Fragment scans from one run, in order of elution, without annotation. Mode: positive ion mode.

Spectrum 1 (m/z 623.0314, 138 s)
up to 15%: 289.9254, 331.9391, 351.9479, 353.9447, 393.9606, 413.9677, 415.9635, 455.9806, 457.9804, 475.9872, 478.9827, 541.0068, 559.0175
15 to 50%: 477.9837, 558.0132
over 50%: 540.0035, 623.0332

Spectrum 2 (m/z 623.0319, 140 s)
up to 15%: 289.9244, 331.9400, 351.9462, 353.9426, 393.9613, 413.9702, 415.9640, 455.9833, 457.9756, 475.9880, 541.0045
15 to 50%: 477.9846, 558.0144
over 50%: 540.0027, 623.0320

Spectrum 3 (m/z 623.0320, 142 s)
up to 15%: 289.9256, 331.9381, 351.9483, 353.9430, 413.9669, 415.9635, 457.9780, 478.9803, 541.0064
15 to 50%: 393.9614, 455.9816, 475.9870, 477.9826, 558.0143
over 50%: 540.0038, 623.0326

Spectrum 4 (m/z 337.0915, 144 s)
up to 15%: 98.9313, 116.9454, 134.9608, 137.9351, 155.9488, 164.9098, 176.9602, 178.9561, 180.9430, 182.9238, 182.9763, 194.9734, 196.9693, 198.9506, 199.9422, 200.9384, 200.9912, 212.9870, 214.9832, 216.9645, 217.9596, 257.9579, 275.9710
15 to 50%: 101.9067, 119.9208, 179.9349
over 50%: 197.9476, 215.9612

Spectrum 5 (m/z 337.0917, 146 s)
up to 15%: 98.9313, 116.9476, 137.9341, 155.9488, 164.9066, 176.9609, 178.9578, 180.9316, 181.9351, 194.9730, 195.0627, 196.9691, 198.9546, 199.9445, 200.9352, 200.9919, 212.9860, 216.9622, 217.9594, 257.9606, 275.9703
15 to 50%: 101.9065, 119.9221, 179.9352
over 50%: 197.9483, 215.9605

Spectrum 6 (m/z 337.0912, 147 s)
up to 15%: 98.9325, 102.9253, 116.9450, 137.9348, 155.9492, 164.9078, 176.9593, 178.9564, 182.9220, 182.9793, 194.9704, 195.0583, 196.9706, 198.9608, 199.9436, 200.9365, 200.9916, 212.9862, 216.9632, 217.9564, 233.9739, 257.9552, 275.9693
15 to 50%: 101.9065, 119.9211
over 50%: 179.9350, 197.9478, 215.9606

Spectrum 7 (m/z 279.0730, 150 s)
up to 15%: 64.9860, 80.0011, 82.0166, 96.0026, 110.0191, 125.0527, 134.9395, 134.9599, 152.9739, 156.9835, 158.9714, 176.9607, 191.0595, 194.9725, 195.0601, 212.9887, 214.0924, 279.0746
15 to 50%: 92.0045, 98.9311, 116.9458, 122.0326, 186.0060, 213.0896
over 50%: 108.0023, 124.0484, 155.9786, 204.0171

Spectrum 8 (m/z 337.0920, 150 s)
up to 15%: 98.9313, 116.9472, 137.9351, 155.9480, 176.9592, 180.9472, 181.9318, 182.9216, 182.9785, 194.9732, 196.9694, 198.9621, 199.9461, 200.9360, 200.9915, 212.9848, 214.9846, 216.9697, 217.9589, 257.9598, 259.9542, 275.9717, 337.0909
15 to 50%: 101.9066, 119.9209, 179.9349
over 50%: 197.9479, 215.9608

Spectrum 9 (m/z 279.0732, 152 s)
up to 15%: 80.9976, 92.0039, 93.0130, 95.0160, 98.9315, 105.0268, 109.0063, 110.0170, 115.9646, 116.9459, 122.0328, 125.0518, 134.9602, 152.9732, 156.9834, 157.9751, 176.9606, 194.9735, 205.0192, 206.0128, 214.0925, 279.0738
15 to 50%: 155.9780, 186.0051, 213.0892
over 50%: 108.0029, 124.0483, 204.0174

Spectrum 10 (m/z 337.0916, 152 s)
up to 15%: 98.9319, 116.9460, 134.9594, 137.9340, 155.9487, 164.9088, 176.9597, 178.9569, 180.9503, 181.9345, 182.9249, 194.9717, 195.0584, 196.9718, 198.9597, 199.9446, 200.9343, 200.9892, 212.9860, 216.9629, 217.9598, 257.9609, 275.9669
15 to 50%: 119.9216
over 50%: 101.9066, 179.9347, 197.9478, 215.9608

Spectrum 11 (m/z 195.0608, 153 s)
up to 15%: 83.0127, 108.9978, 123.0042, 139.0331
15 to 50%: 110.0300, 195.0610
over 50%: 138.0304

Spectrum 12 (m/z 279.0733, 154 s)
up to 15%: 78.9696, 93.0074, 95.0153, 98.9318, 107.0191, 109.0056, 110.0190, 116.9448, 122.0324, 125.0333, 125.0506, 134.9608, 156.9811, 186.0050, 194.9732, 205.0209, 206.0123, 214.0936, 279.0745
15 to 50%: 92.0038, 155.9786, 213.0880
over 50%: 108.0027, 124.0483, 204.0174

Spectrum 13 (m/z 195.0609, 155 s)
up to 15%: 83.0128, 108.9981, 123.0039, 139.0331
15 to 50%: 110.0299, 195.0609
over 50%: 138.0305

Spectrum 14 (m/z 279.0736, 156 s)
up to 15%: 80.0004, 93.0103, 95.0150, 98.9315, 107.0184, 109.0067, 110.0182, 116.9462, 122.0330, 123.0402, 125.0334, 125.0510, 156.9817, 157.9763, 176.9592, 194.9739, 205.0217, 206.0161, 214.0913
15 to 50%: 92.0041, 155.9782, 186.0051, 213.0887, 279.0727
over 50%: 108.0027, 124.0487, 204.0181

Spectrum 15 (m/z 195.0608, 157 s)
up to 15%: 83.0128, 108.9979, 123.0038, 139.0334
15 to 50%: 110.0299, 195.0607
over 50%: 138.0304

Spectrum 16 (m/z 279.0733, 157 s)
up to 15%: 93.0124, 95.0157, 98.9317, 107.0179, 109.0063, 110.0185, 116.9469, 122.0330, 123.0389, 125.0330, 125.0518, 156.9821, 157.9776, 205.0196, 206.0152, 279.0727
15 to 50%: 92.0040, 155.9787, 186.0055, 213.0889
over 50%: 108.0024, 124.0486, 204.0179

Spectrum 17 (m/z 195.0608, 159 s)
up to 15%: 83.0130, 108.9983, 123.0040, 139.0334
15 to 50%: 110.0299, 195.0606
over 50%: 138.0304

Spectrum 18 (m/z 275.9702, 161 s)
up to 15%: 93.0093, 106.9611, 110.0299, 116.9457, 122.0334, 123.0412, 124.9727, 134.8838, 134.9614, 139.0330, 176.9630, 180.0162, 194.9710, 197.0637, 198.0288, 212.9874, 214.0967
15 to 50%: 92.0039, 98.9316, 138.0310, 155.9785, 186.0054, 195.0607, 196.0625, 204.0187, 213.0885
over 50%: 108.0026, 124.0481

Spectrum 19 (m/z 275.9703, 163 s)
up to 15%: 92.0035, 107.0179, 110.0286, 111.0309, 115.9650, 120.0191, 122.0345, 134.8881, 134.9628, 165.9066, 176.9752, 180.0152, 194.9720, 197.0659, 198.0268, 233.0465
15 to 50%: 98.9321, 116.9454, 138.0300, 139.0331, 155.9787, 186.0054, 213.0885
over 50%: 108.0023, 124.0485, 195.0609, 196.0624, 204.0193

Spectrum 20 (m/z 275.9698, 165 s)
up to 15%: 95.9989, 110.0184, 115.9663, 117.0309, 122.0327, 125.0298, 134.8826, 134.9580, 150.9173, 180.0156, 194.9731, 197.0637, 198.0295, 212.9854, 215.1055
15 to 50%: 92.0045, 98.9320, 116.9460, 138.0297, 139.0336, 155.9784, 186.0056, 213.0891
over 50%: 108.0020, 124.0486, 195.0607, 196.0635, 204.0171

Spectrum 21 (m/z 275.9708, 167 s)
up to 15%: 92.0042, 105.0284, 108.0040, 110.0300, 111.0325, 115.9678, 122.0316, 124.9745, 132.9219, 134.8841, 145.9732, 150.9205, 153.0077, 155.9779, 197.0670, 197.1001, 204.0174, 212.9854, 213.0904
15 to 50%: 98.9318, 116.9454, 124.0483, 134.9600, 138.0290, 139.0334, 194.9721
over 50%: 195.0612, 196.0641

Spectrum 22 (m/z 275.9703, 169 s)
up to 15%: 91.0077, 108.0031, 134.8804, 134.9608, 135.8889, 145.9758, 150.9166, 152.8995, 152.9726, 153.0080, 155.9778, 158.9751, 165.9077, 174.9991, 176.9636, 180.9882, 183.9186, 197.0646, 204.0177, 218.0848
15 to 50%: 98.9316, 116.9453, 139.0340, 194.9724, 212.9853
over 50%: 138.0308, 195.0604, 196.0645

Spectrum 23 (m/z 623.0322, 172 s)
up to 15%: 289.9265, 331.9409, 351.9481, 353.9425, 413.9664, 415.9642, 455.9817, 457.9789, 541.0068
15 to 50%: 393.9611, 475.9905, 477.9845, 558.0154
over 50%: 540.0025, 623.0323

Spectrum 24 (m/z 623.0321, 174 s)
up to 15%: 289.9260, 290.9103, 331.9385, 351.9478, 353.9432, 373.9513, 393.9613, 413.9674, 415.9637, 455.9793, 457.9757, 475.9862, 541.0051, 559.0161
15 to 50%: 477.9845, 558.0150
over 50%: 540.0026, 623.0322

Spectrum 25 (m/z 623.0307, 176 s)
up to 15%: 289.9241, 331.9389, 351.9488, 393.9612, 395.9579, 413.9680, 415.9631, 455.9782, 457.9776, 475.9896, 478.9840, 541.0055, 559.0144
15 to 50%: 477.9844, 558.0140
over 50%: 540.0038, 623.0309

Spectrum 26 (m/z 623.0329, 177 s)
up to 15%: 269.9193, 289.9267, 331.9403, 351.9467, 413.9692, 415.9663, 457.9756, 478.9849, 541.0069, 559.0182
15 to 50%: 393.9611, 455.9816, 475.9891, 477.9839, 558.0145
over 50%: 540.0021, 623.0320

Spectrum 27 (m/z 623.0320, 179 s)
up to 15%: 289.9250, 290.9072, 331.9403, 351.9468, 353.9427, 413.9687, 415.9630, 455.9825, 457.9770, 478.9868, 541.0046
15 to 50%: 393.9601, 475.9873, 477.9837, 558.0146
over 50%: 540.0031, 623.0314

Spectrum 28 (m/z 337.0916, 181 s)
up to 15%: 98.9317, 116.9465, 137.9352, 155.9480, 176.9607, 178.9575, 181.9305, 182.9215, 194.9714, 196.9698, 198.9519, 199.9465, 200.9370, 200.9895, 212.9836, 216.9675, 217.9554, 257.9594, 275.9716, 337.0927
15 to 50%: 101.9065, 119.9214
over 50%: 179.9348, 197.9479, 215.9603

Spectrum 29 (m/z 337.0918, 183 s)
up to 15%: 98.9312, 116.9457, 137.9356, 155.9498, 164.9095, 176.9614, 180.9369, 182.9193, 182.9773, 194.9729, 195.0614, 196.9735, 198.9530, 199.9452, 200.9340, 200.9899, 212.9843, 214.9798, 216.9605, 217.9591, 257.9562, 275.9688, 337.0945
15 to 50%: 101.9064, 119.9212, 179.9348
over 50%: 197.9479, 215.9610

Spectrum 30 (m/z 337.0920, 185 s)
up to 15%: 98.9306, 116.9459, 134.9589, 137.9346, 155.9493, 164.9080, 176.9592, 178.9573, 181.9326, 182.9225, 194.9732, 196.9688, 198.9470, 198.9645, 199.9442, 200.9352, 200.9890, 212.9847, 216.9631, 217.9579, 257.9587, 275.9710, 337.0932
15 to 50%: 101.9069, 119.9210, 179.9352
over 50%: 197.9473, 215.9603

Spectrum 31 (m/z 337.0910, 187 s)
up to 15%: 98.9306, 116.9465, 134.9600, 137.9350, 155.9500, 176.9625, 180.9389, 181.9321, 182.9211, 194.9722, 195.0588, 196.9682, 198.9545, 199.9440, 200.9347, 200.9919, 212.9854, 216.9605, 217.9558, 257.9591, 275.9691, 337.0909
15 to 50%: 119.9211
over 50%: 101.9074, 179.9349, 197.9478, 215.9606

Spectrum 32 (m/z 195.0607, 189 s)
up to 15%: 83.0126, 108.9982, 123.0042, 139.0332
15 to 50%: 110.0300, 195.0607
over 50%: 138.0303

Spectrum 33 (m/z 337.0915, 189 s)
up to 15%: 98.9304, 116.9452, 119.9212, 134.9604, 137.9347, 155.9479, 176.9581, 180.9366, 181.9309, 194.9709, 196.9689, 198.9539, 199.9455, 200.9368, 200.9886, 216.9639, 217.9575, 219.9546, 257.9582, 275.9681, 337.0894
15 to 50%: 101.9068, 179.9347
over 50%: 197.9479, 215.9613

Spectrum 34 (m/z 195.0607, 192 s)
up to 15%: 83.0127, 108.9978, 123.0040, 139.0330
15 to 50%: 110.0301, 195.0606
over 50%: 138.0302

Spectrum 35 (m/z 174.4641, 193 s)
up to 15%: 76.9496, 85.9571, 97.9507, 98.9320, 103.9716, 106.9585, 107.9479, 108.9525, 116.9623, 117.9604, 125.9711, 136.9670
15 to 50%: 94.9641, 145.9726
over 50%: 115.9654, 124.9724

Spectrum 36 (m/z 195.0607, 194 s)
up to 15%: 83.0130, 108.9978, 123.0039, 139.0336
15 to 50%: 110.0301, 195.0606
over 50%: 138.0302

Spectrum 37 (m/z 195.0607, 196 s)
up to 15%: 83.0127, 108.9987, 111.0340, 123.0040, 139.0332
15 to 50%: 110.0300, 195.0606
over 50%: 138.0304

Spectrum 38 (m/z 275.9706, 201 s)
up to 15%: 87.8632, 100.0380, 110.0312, 134.8849, 143.8969, 150.9160, 152.8936, 152.9750, 174.0090, 176.9571, 183.9206, 185.9366, 191.0618, 191.9424, 197.0659, 212.9864, 218.0854, 233.0440
15 to 50%: 116.9462, 134.9601, 139.0318, 194.9718
over 50%: 98.9316, 138.0303, 195.0609, 196.0633

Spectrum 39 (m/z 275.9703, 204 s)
up to 15%: 105.0264, 110.0297, 115.9664, 135.8881, 136.9374, 148.9822, 150.9202, 152.9703, 158.9736, 165.9066, 174.0061, 183.9261, 197.0656, 212.9855, 233.1129
15 to 50%: 116.9451, 134.9616, 138.0307, 139.0338, 176.9592, 194.9721
over 50%: 98.9312, 195.0610, 196.0633

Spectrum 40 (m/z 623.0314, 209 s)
up to 15%: 289.9269, 331.9414, 351.9472, 353.9444, 413.9665, 415.9624, 455.9802, 457.9766, 541.0051
15 to 50%: 393.9621, 475.9866, 477.9834, 558.0133
over 50%: 540.0031, 623.0319

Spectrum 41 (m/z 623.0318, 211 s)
up to 15%: 331.9407, 351.9492, 393.9613, 413.9677, 415.9635, 455.9800, 475.9868, 541.0089
15 to 50%: 477.9841, 558.0147
over 50%: 540.0027, 623.0314

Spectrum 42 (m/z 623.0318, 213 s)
up to 15%: 289.9281, 331.9408, 351.9469, 353.9461, 393.9611, 413.9691, 415.9642, 455.9814, 457.9779, 478.9811, 541.0062
15 to 50%: 475.9877, 477.9821, 558.0131
over 50%: 540.0021, 623.0318

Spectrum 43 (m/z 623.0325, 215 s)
up to 15%: 289.9264, 331.9400, 351.9474, 413.9706, 415.9626, 455.9801, 478.9828, 541.0057
15 to 50%: 393.9616, 475.9881, 477.9843, 558.0152
over 50%: 540.0033, 623.0328

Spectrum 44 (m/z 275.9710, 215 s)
up to 15%: 134.8851, 150.9175, 152.8965, 158.9698, 165.9095, 168.9145, 197.0684, 197.1027, 212.9846, 236.9628
15 to 50%: 116.9458, 134.9586, 139.0332, 176.9602, 194.9728
over 50%: 98.9320, 138.0302, 195.0612, 196.0641

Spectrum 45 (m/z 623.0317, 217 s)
up to 15%: 289.9253, 329.9442, 331.9387, 333.9367, 351.9471, 413.9664, 415.9641, 457.9766, 478.9815, 541.0073
15 to 50%: 393.9612, 455.9821, 475.9873, 477.9842, 558.0140
over 50%: 540.0026, 623.0316

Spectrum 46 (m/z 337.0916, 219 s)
up to 15%: 98.9320, 116.9468, 134.9632, 137.9347, 155.9508, 164.9075, 176.9603, 178.9561, 182.9240, 194.9702, 198.9506, 199.9426, 200.9366, 200.9899, 214.9808, 216.9620, 217.9581, 219.9546, 257.9579, 275.9692, 279.0104, 335.1756, 337.0901
15 to 50%: 119.9204
over 50%: 101.9071, 179.9347, 197.9479, 215.9602

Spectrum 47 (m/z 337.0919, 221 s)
up to 15%: 98.9322, 116.9467, 120.9383, 155.9482, 176.9583, 178.9623, 182.9250, 182.9784, 194.9731, 195.0599, 196.9737, 198.9552, 199.9446, 200.9348, 200.9915, 212.9877, 216.9725, 217.9566, 233.9767, 257.9585, 275.9738, 337.0965
15 to 50%: 101.9065, 119.9219, 137.9351
over 50%: 179.9349, 197.9481, 215.9609

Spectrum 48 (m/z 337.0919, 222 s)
up to 15%: 98.9324, 116.9452, 119.9202, 134.9601, 155.9497, 164.9099, 178.9563, 180.9377, 181.9300, 182.9210, 194.9718, 195.0613, 198.9507, 199.9443, 200.9331, 200.9907, 212.9866, 214.9791, 216.9655, 217.9580, 257.9576, 275.9706, 337.0954
15 to 50%: 101.9071, 137.9347, 179.9349
over 50%: 197.9481, 215.9607

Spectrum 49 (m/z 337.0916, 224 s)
up to 15%: 98.9321, 116.9466, 134.9604, 152.9741, 155.9489, 164.9072, 176.9617, 182.9254, 194.9736, 196.9709, 198.9528, 199.9440, 200.9363, 200.9890, 212.9865, 216.9638, 217.9544, 218.9479, 257.9549, 274.9588, 275.9735, 337.0911
15 to 50%: 101.9072, 119.9210, 137.9358
over 50%: 179.9355, 197.9480, 215.9607

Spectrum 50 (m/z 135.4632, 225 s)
up to 15%: 56.9123, 60.9277, 62.9371, 63.9444, 67.9404, 68.9296, 76.9492, 77.9384, 78.9730, 86.9467, 87.9489, 91.0102, 95.9550, 99.9599, 104.9722, 109.9475, 116.9521, 117.9580, 124.9739
15 to 50%: 85.9576, 103.9712, 115.9654
over 50%: 94.9647

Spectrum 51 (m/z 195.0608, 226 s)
up to 15%: 83.0130, 108.9976, 111.0141, 123.0040, 139.0330
15 to 50%: 110.0300, 195.0607
over 50%: 138.0304

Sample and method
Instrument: impact HD
Run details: run type: blank
Project: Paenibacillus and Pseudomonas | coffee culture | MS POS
